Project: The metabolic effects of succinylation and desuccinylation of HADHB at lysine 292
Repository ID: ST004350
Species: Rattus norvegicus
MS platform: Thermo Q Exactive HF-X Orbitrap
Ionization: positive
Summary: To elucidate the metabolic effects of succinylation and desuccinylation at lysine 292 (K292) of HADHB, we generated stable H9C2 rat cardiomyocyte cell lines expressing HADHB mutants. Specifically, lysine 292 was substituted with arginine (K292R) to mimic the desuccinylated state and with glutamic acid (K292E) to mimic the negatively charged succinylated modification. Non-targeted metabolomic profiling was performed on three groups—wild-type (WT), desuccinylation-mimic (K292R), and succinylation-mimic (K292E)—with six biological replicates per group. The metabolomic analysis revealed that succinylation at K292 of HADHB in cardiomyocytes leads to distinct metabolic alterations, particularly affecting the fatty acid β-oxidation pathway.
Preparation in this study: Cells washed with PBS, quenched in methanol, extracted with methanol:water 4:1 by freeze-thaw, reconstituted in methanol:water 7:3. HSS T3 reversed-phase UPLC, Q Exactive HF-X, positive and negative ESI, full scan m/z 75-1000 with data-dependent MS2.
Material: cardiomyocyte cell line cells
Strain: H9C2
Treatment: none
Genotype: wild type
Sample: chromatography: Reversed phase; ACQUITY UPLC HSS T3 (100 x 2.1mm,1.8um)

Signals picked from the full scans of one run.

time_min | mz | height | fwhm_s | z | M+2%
5.45 | 268.1542 | 1.2e6 | 3 | - | -
5.45 | 227.1831 | 9.9e5 | 5 | - | -
5.47 | 191.1429 | 7.8e5 | 12 | - | -
5.48 | 359.2876 | 7.5e6 | 4 | 1 | -
5.48 | 395.3086 | 2.6e6 | 4 | - | -
5.48 | 358.2806 | 2.1e6 | 5 | - | -
5.48 | 243.1589 | 1.9e6 | 4 | - | -
5.48 | 227.0911 | 1.7e6 | 5 | - | -
5.48 | 459.2647 | 1.6e6 | 8 | - | -
5.48 | 113.0964 | 1.6e6 | 9 | - | -
5.48 | 281.1371 | 1.4e6 | 4 | - | -
5.48 | 380.1651 | 1.4e6 | 3 | - | -
5.48 | 430.3456 | 1.2e6 | 4 | - | -
5.48 | 175.1116 | 8.3e5 | 8 | - | -
5.48 | 227.1637 | 8.0e5 | 9 | - | -
5.49 | 230.1358 | 5.2e6 | 10 | 2 | -
5.49 | 209.1532 | 3.8e6 | 11 | - | -
5.49 | 535.1801 | 3.5e6 | 5 | - | -
5.49 | 224.0919 | 2.4e6 | 6 | - | -
5.49 | 186.1357 | 2.4e6 | 5 | - | -
5.49 | 282.1526 | 1.4e6 | 11 | - | -
5.49 | 304.2846 | 1.3e6 | 9 | - | -
5.49 | 249.1477 | 1.0e6 | 16 | - | -
5.49 | 219.1380 | 8.2e5 | 11 | - | -
5.50 | 168.1385 | 7.6e6 | 4 | - | -
5.50 | 762.5987 | 1.1e6 | 8 | - | -
5.50 | 361.1778 | 1.1e6 | 4 | - | -
5.50 | 537.1725 | 9.6e5 | 5 | - | -
5.51 | 205.1589 | 1.1e6 | 8 | - | -
5.51 | 269.1755 | 9.6e5 | 13 | - | -
5.51 | 170.1540 | 8.3e5 | 8 | - | -
5.51 | 173.0785 | 7.9e5 | 8 | - | -
5.51 | 265.1427 | 7.7e5 | 11 | - | -
5.53 | 354.2389 | 3.0e6 | 3 | - | -
5.53 | 300.2890 | 2.9e6 | 16 | - | -
5.53 | 217.1441 | 1.2e6 | 4 | - | -
5.53 | 759.9826 | 1.2e6 | 5 | - | -
5.53 | 239.1262 | 1.1e6 | 10 | - | -
5.53 | 83.0548 | 1.0e6 | 11 | - | -
5.53 | 265.1786 | 8.6e5 | 8 | - | -
5.53 | 79.9902 | 8.6e5 | 11 | - | -
5.54 | 292.2056 | 6.1e6 | 12 | - | -
5.54 | 149.1324 | 2.2e6 | 12 | - | -
5.54 | 258.2065 | 2.1e6 | 4 | - | -
5.54 | 167.1426 | 1.5e6 | 9 | - | -
5.54 | 225.1848 | 1.4e6 | 11 | - | -
5.54 | 431.2052 | 1.4e6 | 11 | - | -
5.54 | 217.1061 | 9.7e5 | 11 | - | -
5.55 | 169.1223 | 3.0e6 | 6 | - | -
5.55 | 245.1167 | 2.4e6 | 4 | - | -
5.55 | 293.2097 | 2.3e6 | 14 | - | -
5.55 | 185.1538 | 2.0e6 | 8 | - | -
5.55 | 750.5460 | 1.9e6 | 7 | - | -
5.55 | 123.0497 | 1.3e6 | 11 | - | -
5.55 | 83.0667 | 1.1e6 | 23 | - | -
5.55 | 111.5411 | 1.0e6 | 15 | - | -
5.55 | 811.6035 | 9.5e5 | 5 | - | -
5.55 | 172.1696 | 7.7e5 | 8 | - | -
5.57 | 338.1426 | 3.6e6 | 4 | - | -
5.57 | 604.3240 | 2.9e6 | 14 | - | -
5.57 | 263.1281 | 2.0e6 | 4 | - | -
5.57 | 456.3523 | 2.0e6 | 15 | - | -
5.57 | 473.2433 | 1.8e6 | 7 | - | -
5.57 | 150.0269 | 1.3e6 | 35 | - | -
5.58 | 239.1633 | 4.0e6 | 6 | - | -
5.58 | 665.1069 | 1.7e6 | 7 | - | -
5.58 | 665.2358 | 1.5e6 | 9 | - | -
5.58 | 404.3630 | 1.4e6 | 11 | - | -
5.58 | 500.3783 | 1.2e6 | 7 | - | -
5.58 | 149.0962 | 1.1e6 | 13 | - | -
5.58 | 479.1877 | 8.8e5 | 6 | - | -
5.59 | 123.0803 | 9.1e6 | 13 | - | -
5.59 | 156.9904 | 8.3e6 | 101 | - | -
5.59 | 166.1229 | 7.6e6 | 4 | - | -
5.59 | 113.0170 | 4.2e6 | 72 | - | -
5.59 | 329.2317 | 3.0e6 | 4 | - | -
5.59 | 223.0964 | 2.4e6 | 8 | - | -
5.59 | 132.0351 | 2.3e6 | 25 | - | -
5.59 | 225.1479 | 2.2e6 | 19 | - | -
5.59 | 114.0168 | 1.8e6 | 30 | - | -
5.59 | 133.5301 | 1.2e6 | 7 | - | -
5.59 | 98.0604 | 1.1e6 | 15 | - | -
5.59 | 130.1592 | 1.0e6 | 13 | - | -
5.59 | 114.0551 | 9.4e5 | 19 | - | -
5.59 | 267.1954 | 9.2e5 | 11 | - | -
5.59 | 480.3072 | 8.6e5 | 7 | - | -
5.59 | 127.0341 | 7.9e5 | 7 | - | -
5.60 | 152.1068 | 7.6e6 | 4 | - | -
5.60 | 150.0911 | 4.3e6 | 4 | - | -
5.60 | 249.0781 | 2.3e6 | 4 | - | -
5.60 | 203.1431 | 1.4e6 | 19 | - | -
5.60 | 85.0652 | 1.0e6 | 18 | - | -
5.60 | 611.1829 | 8.9e5 | 13 | - | -
5.61 | 227.1259 | 1.1e7 | 7 | - | -
5.61 | 233.1046 | 1.1e7 | 5 | 1 | -
5.61 | 132.5314 | 8.5e6 | 66 | - | -
5.61 | 222.1690 | 8.3e6 | 7 | - | -
5.61 | 129.0703 | 7.5e6 | 4 | - | -
5.61 | 229.1332 | 6.8e6 | 4 | - | -
5.61 | 90.5074 | 5.2e6 | 68 | - | -
